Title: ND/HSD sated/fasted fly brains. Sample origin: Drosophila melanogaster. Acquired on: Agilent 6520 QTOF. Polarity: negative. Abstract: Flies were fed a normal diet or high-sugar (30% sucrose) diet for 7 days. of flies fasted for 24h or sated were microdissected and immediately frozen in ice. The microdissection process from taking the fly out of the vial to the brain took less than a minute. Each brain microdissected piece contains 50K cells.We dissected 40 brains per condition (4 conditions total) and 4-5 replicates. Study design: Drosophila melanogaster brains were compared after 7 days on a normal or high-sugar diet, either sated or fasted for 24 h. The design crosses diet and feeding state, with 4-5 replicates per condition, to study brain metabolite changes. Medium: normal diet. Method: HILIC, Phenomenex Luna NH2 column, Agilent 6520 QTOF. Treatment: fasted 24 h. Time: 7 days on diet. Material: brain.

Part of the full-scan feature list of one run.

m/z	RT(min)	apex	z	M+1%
330.220	1.74	2.8e3	-	-
348.230	1.74	2.2e3	-	-
818.581	1.76	3.2e4	1	47
842.583	1.76	2.9e4	1	48
844.595	1.76	2.5e4	1	44
354.265	1.76	9.7e3	1	27
341.247	1.76	5.4e3	1	24
377.220	1.76	4.8e3	-	-
838.558	1.76	3.0e3	1	50
339.230	1.76	2.7e3	-	-
816.571	1.78	3.3e4	1	49
840.573	1.78	1.7e4	1	46
356.280	1.78	1.3e4	1	22
790.555	1.78	1.1e4	1	45
814.558	1.78	8.3e3	1	51
788.543	1.78	3.2e3	1	57
374.289	1.78	2.6e3	-	-
445.197	1.78	2.6e3	-	-
794.553	1.79	3.1e3	-	-
580.339	1.84	3.9e3	-	-
818.575	1.86	2.1e4	-	-
846.597	1.86	8.2e3	-	-
232.923	1.86	3.1e3	-	-
695.311	1.88	4.0e4	1	39
742.538	1.88	3.3e4	1	46
728.558	1.88	3.0e4	1	43
740.522	1.88	2.9e4	1	47
726.542	1.88	2.6e4	1	48
714.507	1.88	1.9e4	1	48
738.507	1.88	1.7e4	1	50
844.591	1.88	1.5e4	-	-
716.522	1.88	1.4e4	1	44
712.491	1.88	8.3e3	1	48
687.544	1.88	8.2e3	1	57
659.512	1.88	5.4e3	1	40
736.490	1.88	3.4e3	1	55
822.582	1.88	2.6e3	-	-
702.541	1.88	2.5e3	-	-
624.563	1.94	6.3e3	1	44
595.540	1.94	3.0e3	-	-
340.284	1.96	4.9e3	-	-
596.532	1.96	2.8e3	-	-
564.343	1.98	4.1e3	-	-
59.015	1.99	2.2e4	1	5
651.603	1.99	4.6e3	1	55
623.571	2.01	6.1e3	-	-
254.249	2.03	4.6e3	-	-
165.040	2.03	4.0e3	-	-
116.962	2.03	3.0e3	-	-
239.059	2.04	5.7e3	-	-
535.519	2.04	4.5e3	-	-
563.551	2.06	1.0e4	-	-
205.159	2.06	9.4e3	-	-
157.123	2.06	4.9e3	-	-
536.510	2.06	4.8e3	-	-
341.248	2.06	4.8e3	-	-
255.235	2.06	3.9e3	-	-
598.508	2.06	2.4e3	-	-
564.542	2.08	1.2e4	1	37
223.028	2.08	5.8e3	1	27
591.582	2.09	8.1e3	1	58
629.556	2.09	5.6e3	1	52
323.233	2.09	4.8e3	-	-
296.259	2.11	1.7e4	-	-
372.276	2.13	5.1e3	1	26
312.254	2.13	4.2e3	-	-
310.239	2.13	4.0e3	1	28
600.518	2.14	2.0e4	1	59
336.327	2.14	1.8e4	1	24
599.527	2.14	1.7e4	-	-
572.485	2.14	8.6e3	1	54
283.273	2.14	8.6e3	-	-
571.495	2.14	6.9e3	-	-
253.092	2.14	4.4e3	1	29
339.229	2.14	2.3e3	-	-
290.212	2.14	2.2e3	-	-
627.558	2.16	1.4e4	1	51
308.294	2.16	3.4e3	1	28
366.337	2.16	3.0e3	-	-
393.213	2.16	2.5e3	-	-
699.495	2.16	2.1e3	1	62
292.228	2.18	1.3e4	-	-
276.233	2.18	4.4e3	-	-
566.548	2.18	2.3e3	-	-
393.272	2.18	2.1e3	-	-
300.270	2.19	1.8e4	1	21
294.243	2.19	1.3e4	1	22
150.933	2.19	6.4e3	-	-
297.262	2.19	3.7e3	-	-
423.326	2.21	3.6e3	-	-
280.265	2.23	5.9e5	1	20
278.248	2.24	7.5e4	1	22
282.277	2.24	3.2e4	-	-
254.248	2.26	9.2e3	-	-
293.230	2.26	2.9e3	-	-
152.930	2.28	4.9e3	-	-
298.259	2.28	2.6e3	-	-
377.220	2.29	3.9e3	-	-
332.232	2.43	3.1e3	-	-
176.065	2.43	2.8e3	-	-
421.155	2.43	2.7e3	-	-
123.011	2.43	2.7e3	-	-
330.221	2.43	2.5e3	-	-
186.973	2.44	4.4e3	-	-
348.229	2.44	3.7e3	1	31
314.269	2.44	3.5e3	1	31
178.087	2.44	2.4e3	-	-
350.241	2.44	2.3e3	-	-
174.956	2.44	2.3e3	-	-
154.946	2.46	1.7e4	-	-
536.507	2.46	2.4e3	-	-
173.957	2.48	2.6e3	-	-
136.936	2.49	4.6e3	-	-
1040.038	2.51	6.1e4	1	27
996.010	2.51	3.3e4	1	22
1015.984	2.51	1.1e4	1	32
1033.988	2.51	1.1e4	1	27
691.974	2.51	7.2e3	1	11
727.992	2.51	2.9e3	1	26
980.017	2.53	4.3e5	1	20
966.997	2.53	1.4e5	1	19
955.972	2.53	1.4e5	1	19
966.000	2.53	1.3e5	-	-
805.985	2.53	1.0e5	1	16
999.921	2.53	9.2e4	1	20
119.036	2.53	7.4e4	1	7
982.992	2.53	5.4e4	1	22
705.990	2.53	1.4e4	1	17
255.237	2.53	5.9e3	-	-
880.021	2.53	4.6e3	1	21
1031.977	2.53	4.2e3	1	40
855.978	2.53	4.2e3	-	-
261.061	2.53	4.0e3	-	-
963.004	2.53	3.2e3	1	27
794.008	2.53	3.1e3	-	-
1030.009	2.53	2.7e3	1	26
1010.025	2.53	2.6e3	1	23
940.001	2.53	2.6e3	-	-
866.005	2.53	2.2e3	-	-
311.201	2.53	2.2e3	-	-
994.031	2.53	2.2e3	-	-
232.924	2.56	2.8e3	-	-
143.107	2.56	2.7e3	-	-
235.180	2.59	5.2e3	-	-
821.577	2.61	4.3e3	1	54
793.550	2.61	2.9e3	1	81
233.154	2.63	2.8e4	1	17
816.570	2.63	2.0e4	1	46
842.581	2.63	1.5e4	1	49
844.591	2.63	1.2e4	1	47
840.573	2.63	9.1e3	1	52
790.556	2.63	7.1e3	1	46
814.558	2.63	6.2e3	1	41
788.543	2.63	2.8e3	1	59
303.203	2.63	2.4e3	-	-
264.160	2.64	1.1e4	1	19
504.309	2.66	3.1e3	1	35
578.344	2.68	2.6e4	1	32
554.335	2.68	1.7e4	1	29
552.328	2.68	1.3e4	1	32
582.346	2.68	1.1e4	1	31
556.324	2.68	1.0e4	1	29
176.070	2.68	7.7e3	-	-
433.236	2.68	4.6e3	1	25
576.330	2.68	3.3e3	1	33
435.250	2.68	3.0e3	1	28
614.310	2.68	2.7e3	1	43
407.220	2.68	2.2e3	1	26
248.971	2.71	2.9e3	-	-
564.343	2.73	6.1e3	-	-
248.974	2.73	2.8e3	-	-
192.067	2.76	2.9e3	-	-
695.310	2.79	3.2e3	-	-
728.559	2.84	5.3e5	1	42
726.544	2.84	4.0e5	1	45
756.589	2.84	2.0e4	1	51
754.574	2.84	1.7e4	1	48
770.569	2.84	6.1e3	1	51
768.554	2.84	3.4e3	1	53
742.539	2.86	5.9e5	1	43
702.542	2.86	3.0e4	1	47
698.512	2.86	7.7e3	1	48
724.525	2.86	4.1e3	1	51
740.523	2.88	4.3e5	1	44
716.522	2.88	2.3e5	1	39
738.508	2.88	2.2e5	1	44
736.491	2.88	3.9e4	1	44
700.525	2.88	1.1e4	1	40
720.503	2.88	7.6e3	-	-
279.232	2.88	6.1e3	-	-
734.475	2.88	6.0e3	1	44
722.511	2.88	3.3e3	1	52
714.507	2.89	2.6e5	1	42
712.492	2.89	1.0e5	1	43
688.491	2.89	1.8e4	1	42
710.475	2.89	5.0e3	1	51
686.476	2.91	1.1e4	-	-
687.490	2.91	4.6e3	-	-
207.069	2.99	1.1e4	-	-
580.338	2.99	5.4e3	1	39
194.939	2.99	2.2e3	-	-
280.264	3.03	1.7e4	1	22
278.248	3.03	2.6e3	-	-
687.544	3.09	8.1e4	1	43
583.367	3.11	3.3e3	1	40
685.528	3.13	9.2e3	1	46
659.512	3.18	5.8e4	1	40
555.335	3.18	4.1e3	1	37
657.497	3.19	1.5e4	1	38
631.481	3.23	2.3e4	1	39
715.541	3.24	2.9e3	-	-
629.466	3.28	3.1e3	1	42
1001.248	3.31	3.6e3	1	61
327.265	3.33	1.0e4	1	27
466.329	3.44	1.7e4	1	27
480.308	3.48	3.4e4	1	26
247.043	3.48	2.4e3	-	-
478.293	3.53	1.1e5	1	25
500.275	3.53	3.2e3	-	-
281.249	3.54	5.4e3	1	16
804.400	3.54	2.6e3	1	55
476.278	3.59	1.2e5	1	25
279.233	3.59	4.7e3	-	-
498.259	3.59	3.5e3	-	-
717.528	3.59	2.4e3	-	-
452.277	3.61	2.2e4	1	25
767.523	3.61	2.2e3	1	77
356.135	3.63	3.2e3	-	-
474.262	3.64	3.1e4	1	28
450.262	3.69	3.7e4	1	25
732.588	3.69	2.8e3	1	49
715.518	3.69	2.3e3	-	-
704.558	3.76	2.7e3	-	-
466.313	3.79	4.0e3	1	34
421.226	3.81	3.1e4	1	25
465.304	3.81	1.0e4	-	-
321.210	3.83	9.5e3	1	21
451.451	3.83	3.3e3	-	-
485.282	3.88	3.6e5	1	30
659.247	3.89	5.1e3	1	48
337.205	3.93	9.9e3	1	18
469.282	3.93	2.3e3	1	30
425.256	3.94	4.5e3	1	24
773.531	3.96	1.3e4	1	41
381.232	3.96	6.4e3	1	24
307.194	3.96	3.7e3	-	-
771.517	3.98	3.0e4	1	45
769.501	3.99	1.8e4	1	49
423.419	3.99	6.1e3	1	34
747.515	4.01	1.0e4	1	42
250.145	4.01	7.7e3	1	18
293.179	4.03	5.2e4	1	16
745.502	4.03	2.2e4	1	47
767.486	4.03	4.2e3	1	46
743.501	4.04	8.9e3	-	-
367.216	4.06	3.1e3	1	25
467.143	4.06	2.2e3	-	-
323.191	4.08	3.8e3	1	21
397.226	4.09	6.7e3	1	28
741.515	4.09	2.6e3	-	-
309.173	4.11	1.8e4	1	17
395.389	4.11	1.2e4	1	29
353.201	4.11	1.2e4	1	20
719.487	4.11	4.7e3	1	37
441.252	4.11	3.8e3	1	25
717.501	4.11	2.1e3	-	-
339.199	4.16	1.0e4	1	25
279.163	4.16	4.8e3	-	-
381.373	4.19	4.5e3	1	28
393.373	4.23	7.2e3	1	30
265.147	4.24	9.1e4	1	14
439.112	4.24	4.9e3	1	21
744.548	4.26	2.4e3	-	-
367.357	4.29	4.8e4	1	26
743.537	4.31	3.7e3	-	-
325.184	4.33	4.0e4	1	22
499.148	4.33	4.1e3	1	30
353.341	4.36	3.3e3	1	29
478.167	4.38	2.8e3	-	-
303.199	4.39	4.8e4	1	18
477.164	4.43	7.8e3	-	-
312.171	4.44	7.1e3	-	-
215.033	4.44	3.1e3	-	-
339.326	4.49	3.8e4	1	26
311.168	4.49	3.5e4	-	-
313.167	4.49	2.5e3	-	-
485.132	4.51	3.8e3	-	-
173.957	4.61	2.3e3	-	-
297.152	4.64	1.5e4	1	21
275.168	4.68	1.1e5	1	17
449.133	4.68	2.0e4	1	28
248.972	4.69	7.0e3	-	-
130.087	4.71	4.6e3	1	17
617.284	4.71	3.7e3	-	-
527.110	4.71	3.0e3	1	32
157.123	4.71	2.7e3	-	-
311.295	4.73	1.2e4	1	26
285.099	4.79	2.2e3	-	-
309.280	4.86	3.6e3	1	25
297.279	4.88	3.5e3	1	20
209.083	4.98	3.1e3	-	-
379.251	4.99	1.0e4	-	-
283.264	5.01	3.2e5	1	19
380.253	5.06	2.7e3	-	-
377.234	5.11	5.6e3	-	-
281.248	5.16	2.0e5	1	19
321.210	5.18	2.3e4	1	19
269.248	5.18	2.0e4	1	20
267.232	5.23	8.2e3	-	-
864.562	5.24	3.1e3	1	32
375.219	5.28	2.8e3	-	-
861.546	5.29	5.6e4	1	42
279.233	5.31	1.4e5	1	19
860.537	5.34	6.8e4	-	-
881.515	5.36	3.0e3	-	-
859.533	5.39	1.5e5	-	-
351.220	5.41	7.3e3	-	-
255.233	5.43	2.6e5	1	17
857.518	5.43	1.4e5	1	47
277.217	5.44	3.8e4	-	-
879.500	5.46	2.5e3	1	63
835.531	5.47	1.4e4	1	42
278.220	5.49	8.3e3	-	-
323.196	5.49	2.5e3	-	-
855.502	5.54	4.3e4	1	50
833.517	5.56	3.1e4	1	46
349.205	5.56	2.3e3	1	33
253.217	5.57	8.0e4	1	17
294.182	5.57	6.2e3	-	-
831.502	5.59	1.8e4	1	47
295.181	5.61	2.5e3	-	-
293.179	5.62	3.4e4	-	-
467.143	5.62	2.2e3	-	-
241.217	5.64	1.7e4	1	19
853.486	5.64	7.0e3	1	51
829.486	5.69	3.6e3	-	-
635.295	5.72	2.4e3	1	36
401.130	5.72	2.4e3	-	-
807.501	5.74	5.6e3	1	47
248.972	5.76	7.1e3	-	-
805.487	5.77	3.5e3	-	-
247.043	5.81	2.2e3	-	-
239.201	5.82	3.0e3	-	-
341.108	5.87	1.8e4	1	15
227.201	5.89	4.2e5	1	15
324.191	5.89	2.9e3	-	-
323.189	5.96	1.2e4	-	-
377.084	6.04	9.6e3	-	-
447.133	6.06	5.4e3	-	-
225.185	6.07	5.3e3	1	19
379.081	6.07	4.0e3	1	22
179.055	6.12	4.4e3	1	13
621.099	6.29	2.3e3	1	39
213.185	6.32	3.5e3	-	-
194.938	6.39	2.2e3	-	-
203.082	6.41	2.3e3	-	-
507.272	6.46	2.4e3	-	-
114.056	6.56	6.9e3	-	-
164.071	6.67	2.9e3	-	-
199.170	6.76	1.2e4	1	17
691.975	7.02	2.6e3	-	-
148.043	7.02	2.2e3	-	-
285.099	7.31	2.9e3	-	-
185.154	7.32	2.2e3	-	-
247.046	7.39	2.7e3	-	-
210.922	7.39	2.4e3	-	-
339.228	7.66	1.1e4	1	25
171.138	7.79	1.1e4	1	12
119.036	7.81	3.0e4	-	-
1002.922	7.81	3.4e3	-	-
247.046	7.89	2.6e3	-	-
285.099	8.09	2.6e3	-	-
124.991	8.21	7.8e3	-	-
157.123	8.22	4.1e4	1	12
176.045	8.29	3.0e3	-	-
210.925	8.36	2.2e3	-	-
208.069	8.37	2.2e3	-	-
136.936	8.39	4.2e3	-	-
207.011	8.39	2.3e3	-	-
285.099	8.39	2.3e3	-	-
337.213	8.46	2.4e3	1	24
175.042	8.49	1.8e4	-	-
194.938	8.54	3.4e3	-	-
258.920	8.56	2.6e3	-	-
143.107	8.61	1.3e4	1	8
336.898	8.61	3.5e3	-	-
174.955	8.61	2.4e3	-	-
110.975	8.66	6.4e3	-	-
173.957	8.74	2.9e3	-	-
172.957	8.76	2.3e4	-	-
208.934	8.76	3.4e3	-	-
267.073	8.77	3.8e3	-	-
232.923	8.79	5.5e3	-	-
599.319	8.79	3.8e3	1	37
210.922	8.82	2.2e3	-	-
585.341	8.84	2.5e3	1	40
597.303	8.89	1.0e4	1	30
129.092	9.02	3.2e3	-	-
816.573	9.04	7.3e3	1	47
814.560	9.07	1.6e4	1	47
